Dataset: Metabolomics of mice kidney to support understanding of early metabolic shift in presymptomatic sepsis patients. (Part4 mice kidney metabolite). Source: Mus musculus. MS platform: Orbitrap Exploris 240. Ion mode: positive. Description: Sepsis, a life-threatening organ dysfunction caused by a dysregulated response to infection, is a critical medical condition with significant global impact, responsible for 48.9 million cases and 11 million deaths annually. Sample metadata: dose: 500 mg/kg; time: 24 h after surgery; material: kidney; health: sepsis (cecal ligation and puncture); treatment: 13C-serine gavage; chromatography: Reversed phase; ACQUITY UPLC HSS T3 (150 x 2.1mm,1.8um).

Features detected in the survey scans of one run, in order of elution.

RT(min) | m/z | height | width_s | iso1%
4.92 | 337.191 | 1.7e5 | 3 | -
4.93 | 222.656 | 4.7e5 | 3 | 21
4.93 | 164.057 | 4.6e5 | 3 | -
4.93 | 165.041 | 4.2e5 | 3 | -
4.93 | 317.698 | 3.8e5 | 3 | -
4.93 | 212.135 | 2.7e5 | 3 | -
4.93 | 270.648 | 2.0e5 | 3 | -
4.93 | 388.238 | 1.8e5 | 3 | 41
4.94 | 81.033 | 4.8e5 | 3 | -
4.94 | 154.050 | 4.6e5 | 3 | -
4.94 | 117.055 | 3.5e5 | 3 | -
4.94 | 175.048 | 3.4e5 | 3 | -
4.94 | 260.197 | 2.8e5 | 3 | -
4.94 | 99.044 | 2.6e5 | 3 | -
4.94 | 439.725 | 2.0e5 | 3 | 41
4.94 | 168.066 | 1.8e5 | 3 | -
4.95 | 253.118 | 1.1e6 | 3 | 13
4.95 | 398.203 | 4.3e5 | 3 | -
4.95 | 262.165 | 4.3e5 | 3 | -
4.95 | 356.745 | 4.2e5 | 3 | 32
4.95 | 430.241 | 4.0e5 | 3 | -
4.95 | 270.156 | 2.9e5 | 2 | -
4.95 | 238.144 | 2.9e5 | 13 | -
4.95 | 225.233 | 2.8e5 | 3 | -
4.95 | 359.265 | 2.1e5 | 3 | -
4.95 | 311.665 | 1.6e5 | 3 | -
4.96 | 381.213 | 2.1e5 | 4 | -
4.96 | 112.050 | 1.9e5 | 4 | -
4.97 | 292.133 | 2.0e5 | 4 | -
4.97 | 264.144 | 1.9e5 | 6 | 11
4.97 | 231.134 | 1.9e5 | 3 | -
4.97 | 301.151 | 1.8e5 | 4 | -
4.97 | 258.174 | 1.7e5 | 3 | -
4.99 | 482.236 | 9.3e5 | 4 | 25
4.99 | 445.241 | 2.4e5 | 2 | 79
4.99 | 432.257 | 2.2e5 | 3 | -
4.99 | 331.198 | 1.7e5 | 3 | -
4.99 | 384.704 | 1.7e5 | 3 | -
4.99 | 396.746 | 1.5e5 | 3 | -
5.00 | 239.103 | 5.8e5 | 3 | -
5.00 | 385.129 | 5.5e5 | 3 | -
5.00 | 417.246 | 3.3e5 | 3 | -
5.01 | 222.112 | 1.0e6 | 12 | -
5.01 | 467.267 | 5.7e5 | 3 | 48
5.01 | 562.674 | 2.8e5 | 3 | 78
5.01 | 244.129 | 2.3e5 | 3 | -
5.01 | 246.206 | 2.2e5 | 3 | -
5.01 | 225.121 | 2.2e5 | 3 | -
5.01 | 293.693 | 2.1e5 | 3 | -
5.01 | 380.227 | 1.9e5 | 2 | -
5.01 | 402.247 | 1.4e5 | 3 | -
5.02 | 322.216 | 1.9e5 | 2 | -
5.02 | 498.256 | 1.4e5 | 3 | -
5.03 | 436.272 | 5.4e5 | 3 | 46
5.03 | 340.198 | 5.3e5 | 3 | 17
5.03 | 155.081 | 2.8e5 | 3 | -
5.03 | 466.241 | 2.2e5 | 3 | 24
5.03 | 437.251 | 2.1e5 | 3 | -
5.04 | 359.240 | 1.2e6 | 3 | 15
5.04 | 387.272 | 1.2e6 | 3 | 17
5.04 | 117.959 | 8.8e5 | 3 | -
5.04 | 257.113 | 6.0e5 | 3 | -
5.04 | 632.842 | 4.3e5 | 3 | 45
5.04 | 152.057 | 2.9e5 | 3 | -
5.04 | 326.182 | 1.9e5 | 3 | -
5.04 | 395.204 | 1.5e5 | 3 | -
5.04 | 243.134 | 1.4e5 | 3 | -
5.05 | 307.044 | 1.3e6 | 3 | 14
5.05 | 153.066 | 7.9e5 | 3 | -
5.05 | 317.182 | 3.8e5 | 3 | -
5.05 | 471.220 | 3.8e5 | 3 | 23
5.05 | 138.043 | 3.5e5 | 3 | -
5.05 | 599.091 | 3.2e5 | 3 | -
5.05 | 459.293 | 2.9e5 | 3 | -
5.05 | 369.013 | 2.3e5 | 3 | -
5.05 | 187.108 | 2.3e5 | 3 | -
5.05 | 398.204 | 2.3e5 | 2 | -
5.05 | 313.126 | 1.5e5 | 3 | -
5.05 | 347.229 | 1.5e5 | 3 | -
5.06 | 388.256 | 3.8e5 | 3 | -
5.06 | 409.220 | 3.7e5 | 3 | -
5.06 | 416.005 | 3.4e5 | 3 | -
5.06 | 460.288 | 2.6e5 | 3 | -
5.06 | 384.068 | 1.9e5 | 3 | -
5.06 | 129.055 | 1.4e5 | 4 | -
5.08 | 417.246 | 1.4e6 | 3 | 21
5.08 | 442.769 | 6.8e5 | 3 | 50
5.08 | 217.118 | 6.3e5 | 3 | -
5.08 | 375.235 | 5.0e5 | 3 | 16
5.08 | 502.786 | 3.2e5 | 3 | 71
5.08 | 336.724 | 2.8e5 | 3 | -
5.08 | 316.187 | 2.1e5 | 3 | -
5.08 | 372.170 | 1.9e5 | 3 | -
5.08 | 516.801 | 1.5e5 | 3 | 80
5.09 | 307.122 | 1.1e6 | 3 | 18
5.09 | 223.118 | 1.0e6 | 15 | 11
5.09 | 118.086 | 9.1e5 | 8 | -
5.09 | 345.225 | 8.7e5 | 3 | -
5.09 | 388.154 | 4.6e5 | 3 | -
5.09 | 201.123 | 4.4e5 | 3 | -
5.09 | 274.176 | 4.3e5 | 3 | -
5.09 | 479.256 | 3.8e5 | 2 | 40
5.10 | 466.239 | 2.2e5 | 3 | -
5.11 | 359.265 | 5.0e5 | 3 | 17
5.11 | 374.204 | 3.7e5 | 3 | 15
5.11 | 374.240 | 3.0e5 | 3 | -
5.11 | 286.679 | 2.6e5 | 3 | -
5.11 | 269.113 | 2.2e5 | 3 | -
5.11 | 572.352 | 1.5e5 | 3 | -
5.12 | 189.123 | 9.8e5 | 3 | -
5.12 | 284.099 | 9.4e5 | 3 | 13
5.12 | 152.057 | 8.4e5 | 3 | -
5.12 | 331.198 | 4.3e5 | 3 | -
5.12 | 331.234 | 4.0e5 | 3 | -
5.12 | 490.599 | 3.2e5 | 3 | 76
5.12 | 306.081 | 2.6e5 | 3 | -
5.12 | 342.127 | 2.6e5 | 3 | -
5.13 | 80.049 | 6.2e5 | 6 | -
5.13 | 290.171 | 5.4e5 | 3 | -
5.13 | 302.135 | 3.5e5 | 3 | -
5.13 | 284.124 | 3.4e5 | 3 | -
5.13 | 225.121 | 3.2e5 | 3 | -
5.13 | 430.229 | 2.7e5 | 3 | -
5.13 | 332.182 | 2.1e5 | 3 | -
5.13 | 320.145 | 1.7e5 | 3 | -
5.13 | 207.080 | 1.4e5 | 3 | -
5.14 | 529.309 | 2.9e5 | 3 | -
5.14 | 246.145 | 2.8e5 | 3 | -
5.14 | 187.144 | 2.4e5 | 3 | -
5.14 | 417.729 | 1.9e5 | 3 | -
5.16 | 89.060 | 1.1e6 | 3 | -
5.16 | 280.129 | 6.5e5 | 3 | -
5.16 | 409.220 | 6.3e5 | 3 | 20
5.16 | 519.976 | 3.4e5 | 3 | 76
5.16 | 173.078 | 3.1e5 | 3 | -
5.16 | 241.118 | 2.9e5 | 3 | -
5.16 | 353.553 | 2.6e5 | 3 | 32
5.16 | 240.134 | 2.5e5 | 2 | -
5.16 | 588.310 | 2.4e5 | 3 | -
5.16 | 168.123 | 2.3e5 | 3 | -
5.16 | 258.145 | 2.2e5 | 3 | -
5.16 | 133.086 | 2.1e5 | 3 | -
5.16 | 529.825 | 1.7e5 | 5 | 68
5.16 | 286.176 | 1.5e5 | 3 | -
5.17 | 136.062 | 2.4e5 | 3 | -
5.17 | 296.124 | 2.2e5 | 3 | -
5.17 | 318.166 | 2.1e5 | 3 | -
5.17 | 245.113 | 1.9e5 | 3 | -
5.17 | 361.208 | 1.5e5 | 3 | -
5.17 | 495.249 | 1.4e5 | 3 | -
5.18 | 444.262 | 1.8e5 | 3 | -
5.19 | 505.180 | 1.3e6 | 3 | -
5.19 | 527.161 | 1.0e6 | 3 | -
5.19 | 291.049 | 9.6e5 | 3 | 10
5.19 | 253.093 | 8.4e5 | 3 | 10
5.19 | 243.183 | 8.0e5 | 3 | 31
5.19 | 460.277 | 6.4e5 | 3 | 27
5.19 | 80.049 | 6.2e5 | 98 | -
5.19 | 159.028 | 4.7e5 | 3 | -
5.19 | 90.055 | 3.8e5 | 3 | -
5.19 | 485.359 | 3.8e5 | 2 | -
5.19 | 236.128 | 2.6e5 | 10 | 17
5.19 | 499.287 | 2.4e5 | 3 | -
5.19 | 138.043 | 2.3e5 | 3 | -
5.19 | 114.055 | 2.1e5 | 3 | -
5.19 | 215.660 | 1.9e5 | 4 | -
5.19 | 274.140 | 1.7e5 | 3 | -
5.19 | 430.278 | 1.6e5 | 3 | -
5.19 | 430.314 | 1.4e5 | 4 | -
5.20 | 253.118 | 6.6e5 | 3 | 13
5.20 | 287.171 | 6.6e5 | 3 | 28
5.20 | 99.044 | 4.2e5 | 3 | -
5.20 | 573.336 | 3.3e5 | 3 | 35
5.20 | 308.159 | 2.8e5 | 3 | -
5.20 | 444.293 | 2.8e5 | 2 | -
5.20 | 799.395 | 2.5e5 | 2 | -
5.20 | 359.204 | 2.4e5 | 3 | -
5.20 | 452.617 | 2.3e5 | 3 | 57
5.20 | 334.690 | 1.9e5 | 3 | -
5.20 | 294.161 | 1.9e5 | 3 | -
5.20 | 411.192 | 1.8e5 | 2 | 37
5.20 | 375.188 | 1.8e5 | 3 | -
5.20 | 417.246 | 1.6e5 | 3 | -
5.21 | 359.240 | 1.1e6 | 3 | 16
5.21 | 387.272 | 2.9e5 | 3 | -
5.21 | 601.032 | 2.2e5 | 3 | 74
5.21 | 318.185 | 1.5e5 | 3 | -
5.22 | 556.309 | 1.2e6 | 3 | 27
5.22 | 244.191 | 7.1e5 | 3 | -
5.22 | 373.185 | 5.6e5 | 3 | 33
5.22 | 243.655 | 2.2e5 | 3 | -
5.22 | 276.144 | 2.1e5 | 3 | -
5.22 | 366.685 | 1.9e5 | 3 | -
5.22 | 283.164 | 1.6e5 | 3 | -
5.24 | 208.133 | 1.1e6 | 6 | 11
5.24 | 310.140 | 7.0e5 | 3 | 15
5.24 | 331.234 | 3.3e5 | 3 | -
5.24 | 486.304 | 2.5e5 | 3 | -
5.24 | 389.251 | 2.0e5 | 3 | -
5.24 | 480.256 | 1.5e5 | 3 | -
5.25 | 86.096 | 1.1e6 | 3 | -
5.25 | 72.081 | 1.0e6 | 2 | -
5.25 | 211.105 | 6.7e5 | 3 | -
5.25 | 549.617 | 3.0e5 | 3 | 108
5.25 | 560.305 | 1.9e5 | 3 | -
5.25 | 592.313 | 1.7e5 | 4 | 62
5.26 | 268.104 | 1.1e6 | 3 | 11
5.26 | 290.086 | 6.4e5 | 3 | -
5.26 | 424.199 | 4.4e5 | 3 | 39
5.26 | 239.648 | 3.0e5 | 3 | -
5.26 | 324.192 | 1.9e5 | 3 | -
5.27 | 260.161 | 5.0e5 | 3 | -
5.27 | 553.298 | 3.6e5 | 3 | 28
5.27 | 120.065 | 3.2e5 | 3 | -
5.27 | 283.129 | 3.2e5 | 3 | -
5.27 | 241.116 | 3.2e5 | 3 | -
5.27 | 282.142 | 2.5e5 | 3 | -
5.27 | 357.213 | 2.5e5 | 3 | -
5.27 | 165.031 | 2.4e5 | 8 | -
5.27 | 171.113 | 2.1e5 | 3 | -
5.27 | 451.295 | 2.1e5 | 3 | 50
5.27 | 201.123 | 1.5e5 | 3 | -
5.27 | 331.198 | 1.5e5 | 3 | -
5.28 | 365.222 | 1.0e6 | 3 | 38
5.28 | 283.176 | 2.7e5 | 3 | -
5.28 | 455.748 | 2.2e5 | 3 | 43
5.28 | 379.760 | 2.0e5 | 3 | -
5.29 | 260.197 | 9.9e5 | 3 | 12
5.29 | 285.156 | 5.8e5 | 3 | -
5.29 | 245.100 | 4.4e5 | 23 | -
5.29 | 359.553 | 3.3e5 | 3 | 53
5.29 | 538.826 | 2.7e5 | 3 | -
5.29 | 578.628 | 2.3e5 | 3 | 95
5.29 | 431.225 | 1.7e5 | 3 | -
5.29 | 344.703 | 1.7e5 | 2 | -
5.31 | 235.111 | 1.1e6 | 3 | 9
5.31 | 387.272 | 5.9e5 | 3 | -
5.31 | 346.197 | 5.9e5 | 3 | -
5.31 | 333.192 | 2.4e5 | 3 | -
5.31 | 229.663 | 2.4e5 | 4 | 24
5.31 | 272.190 | 1.4e5 | 3 | -
5.32 | 118.086 | 9.1e5 | 91 | -
5.32 | 245.150 | 8.4e5 | 3 | 23
5.32 | 402.246 | 5.3e5 | 3 | 20
5.32 | 580.349 | 5.2e5 | 3 | 55
5.32 | 361.245 | 4.5e5 | 3 | -
5.32 | 387.235 | 4.1e5 | 3 | 55
5.32 | 239.137 | 3.8e5 | 3 | -
5.32 | 488.283 | 2.8e5 | 3 | -
5.32 | 533.236 | 2.8e5 | 3 | 33
5.32 | 365.128 | 2.7e5 | 3 | -
5.32 | 409.220 | 2.7e5 | 3 | -
5.32 | 132.102 | 2.2e5 | 4 | -
5.32 | 320.175 | 1.9e5 | 3 | -
5.32 | 331.234 | 1.8e5 | 3 | -
5.33 | 132.958 | 9.4e5 | 58 | 2
5.33 | 302.196 | 8.7e5 | 3 | -
5.33 | 192.138 | 8.5e5 | 5 | 14
5.33 | 277.164 | 5.7e5 | 3 | -
5.33 | 430.278 | 4.3e5 | 3 | 18
5.33 | 328.198 | 4.1e5 | 3 | -
5.33 | 450.247 | 2.1e5 | 3 | -
5.33 | 317.218 | 1.8e5 | 3 | -
5.33 | 262.165 | 1.7e5 | 3 | -
5.33 | 558.335 | 1.5e5 | 2 | 70
5.34 | 307.065 | 1.1e6 | 3 | 16
5.34 | 480.282 | 6.6e5 | 3 | 25
5.34 | 417.198 | 4.1e5 | 3 | -
5.34 | 539.327 | 3.3e5 | 3 | 78
5.34 | 451.267 | 3.0e5 | 3 | -
5.34 | 244.171 | 2.5e5 | 3 | -
5.34 | 323.039 | 2.1e5 | 3 | -
5.34 | 348.177 | 1.7e5 | 3 | -
5.34 | 345.225 | 1.7e5 | 3 | -
5.34 | 362.086 | 1.6e5 | 3 | -
5.35 | 235.658 | 1.1e6 | 3 | 22
5.35 | 346.091 | 7.9e5 | 3 | -
5.35 | 389.251 | 3.8e5 | 3 | -
5.35 | 529.285 | 3.2e5 | 2 | 73
5.35 | 373.256 | 2.7e5 | 3 | -
5.35 | 311.124 | 2.7e5 | 3 | -
5.35 | 297.108 | 2.6e5 | 3 | -
5.35 | 292.133 | 2.3e5 | 3 | -
5.35 | 293.113 | 2.2e5 | 3 | -
5.35 | 514.600 | 1.9e5 | 3 | 82
5.35 | 359.229 | 1.4e5 | 3 | -
5.36 | 201.123 | 6.6e5 | 3 | 8
5.36 | 352.198 | 5.3e5 | 3 | -
5.36 | 477.278 | 4.6e5 | 3 | 80
5.36 | 321.706 | 3.7e5 | 3 | -
5.36 | 470.309 | 3.4e5 | 3 | -
5.36 | 279.134 | 2.1e5 | 3 | -
5.36 | 581.252 | 2.1e5 | 3 | 48
5.36 | 335.703 | 1.6e5 | 3 | -
5.37 | 421.193 | 1.1e6 | 3 | -
5.37 | 239.132 | 6.7e5 | 3 | 26
5.37 | 477.257 | 4.1e5 | 3 | 25
5.37 | 443.175 | 3.4e5 | 3 | -
5.37 | 250.144 | 2.6e5 | 7 | 15
5.37 | 577.280 | 2.5e5 | 3 | 46
5.37 | 530.239 | 1.7e5 | 3 | -
5.39 | 81.033 | 1.1e6 | 3 | -
5.39 | 337.080 | 1.1e6 | 3 | 13
5.39 | 136.062 | 6.7e5 | 3 | -
5.39 | 303.145 | 5.3e5 | 3 | 12
5.39 | 416.262 | 2.7e5 | 4 | 20
5.39 | 183.076 | 2.5e5 | 3 | -
5.39 | 410.725 | 2.1e5 | 3 | 58
5.39 | 332.170 | 1.8e5 | 3 | 31
5.39 | 624.711 | 1.5e5 | 3 | 63
5.39 | 220.146 | 1.4e5 | 3 | -
5.40 | 294.181 | 1.2e6 | 3 | 14
5.40 | 150.055 | 5.6e5 | 3 | -
5.40 | 375.235 | 5.2e5 | 3 | -
5.40 | 459.252 | 4.1e5 | 3 | 47
5.40 | 276.108 | 2.1e5 | 10 | -
5.40 | 182.081 | 1.9e5 | 3 | -
5.40 | 272.160 | 1.5e5 | 3 | -
5.40 | 316.674 | 1.4e5 | 4 | 38
5.40 | 230.139 | 1.4e5 | 3 | -
5.41 | 285.083 | 7.0e5 | 3 | -
5.41 | 307.065 | 5.3e5 | 3 | -
5.41 | 359.265 | 2.4e5 | 3 | -
5.41 | 411.745 | 2.3e5 | 3 | -
5.41 | 474.267 | 1.8e5 | 3 | -
5.41 | 633.320 | 1.7e5 | 3 | -
5.41 | 490.764 | 1.5e5 | 3 | 50
5.41 | 431.220 | 1.5e5 | 3 | -
5.42 | 407.229 | 4.2e5 | 6 | 20
5.42 | 445.770 | 3.2e5 | 3 | 46
5.42 | 629.859 | 2.2e5 | 3 | -
5.43 | 260.161 | 7.7e5 | 3 | -
5.43 | 144.065 | 3.8e5 | 3 | -
5.43 | 76.039 | 2.8e5 | 3 | -
5.43 | 146.081 | 2.3e5 | 4 | -
5.43 | 467.741 | 1.5e5 | 3 | -
5.44 | 235.111 | 6.4e5 | 3 | -
5.44 | 373.256 | 4.7e5 | 3 | -
5.44 | 298.115 | 4.1e5 | 3 | -
5.44 | 241.118 | 2.9e5 | 4 | -
5.46 | 164.074 | 1.2e6 | 3 | 6
5.46 | 136.062 | 1.1e6 | 3 | 5
5.46 | 430.217 | 5.5e5 | 4 | 47
5.46 | 147.047 | 3.9e5 | 3 | -
5.46 | 104.053 | 3.6e5 | 3 | -
5.46 | 318.202 | 2.1e5 | 4 | -
5.46 | 334.186 | 1.6e5 | 3 | -
5.46 | 390.187 | 1.6e5 | 3 | -
5.47 | 281.113 | 6.2e5 | 3 | -
5.47 | 551.319 | 6.0e5 | 3 | 28
5.47 | 465.293 | 6.0e5 | 3 | 49
5.47 | 144.138 | 2.6e5 | 3 | -
5.47 | 518.236 | 2.4e5 | 3 | -
5.47 | 338.171 | 1.9e5 | 3 | -
5.47 | 438.743 | 1.8e5 | 3 | -
5.47 | 138.128 | 1.7e5 | 5 | -
5.47 | 381.213 | 1.4e5 | 5 | -
5.48 | 340.198 | 7.3e5 | 3 | -
5.48 | 265.195 | 4.3e5 | 3 | -
5.48 | 361.198 | 3.9e5 | 3 | -
5.48 | 315.208 | 1.7e5 | 3 | -
5.48 | 306.701 | 1.7e5 | 3 | -
5.48 | 386.186 | 1.6e5 | 4 | -
5.49 | 414.264 | 1.0e6 | 3 | 44
5.49 | 501.719 | 5.2e5 | 3 | 54
5.49 | 239.149 | 2.4e5 | 3 | -
5.49 | 451.267 | 2.0e5 | 3 | -
5.49 | 372.170 | 1.7e5 | 3 | -
5.49 | 546.338 | 1.5e5 | 3 | 64
5.49 | 256.175 | 1.4e5 | 3 | -
5.50 | 252.159 | 7.2e5 | 6 | 13
5.50 | 433.751 | 6.1e5 | 3 | 59
5.50 | 320.174 | 5.2e5 | 3 | -
5.50 | 393.225 | 4.5e5 | 3 | -
5.50 | 288.192 | 4.5e5 | 3 | -
5.50 | 267.097 | 4.3e5 | 3 | -
5.50 | 310.140 | 2.4e5 | 3 | -
5.50 | 472.949 | 1.7e5 | 3 | 72
5.50 | 332.170 | 1.5e5 | 4 | -
5.51 | 219.134 | 6.5e5 | 3 | -
5.51 | 543.799 | 4.1e5 | 3 | 71
5.51 | 430.277 | 3.7e5 | 3 | -
5.51 | 439.241 | 3.0e5 | 3 | 50
5.51 | 434.280 | 2.9e5 | 3 | -
5.51 | 303.166 | 2.8e5 | 4 | -
5.51 | 109.092 | 2.7e5 | 3 | -
5.51 | 274.140 | 2.7e5 | 3 | -
5.51 | 474.256 | 2.2e5 | 4 | 96
5.51 | 133.061 | 2.1e5 | 3 | -
5.51 | 136.080 | 2.0e5 | 3 | -
5.51 | 354.115 | 2.0e5 | 3 | -
5.51 | 325.148 | 1.9e5 | 3 | -
5.51 | 370.209 | 1.8e5 | 3 | -
5.51 | 423.167 | 1.7e5 | 3 | -
5.51 | 446.183 | 1.6e5 | 3 | -
5.51 | 446.224 | 1.5e5 | 6 | -
5.51 | 402.271 | 1.5e5 | 7 | -
5.51 | 362.192 | 1.4e5 | 3 | -
5.52 | 274.061 | 1.2e6 | 3 | 11
5.52 | 401.185 | 9.8e5 | 3 | -
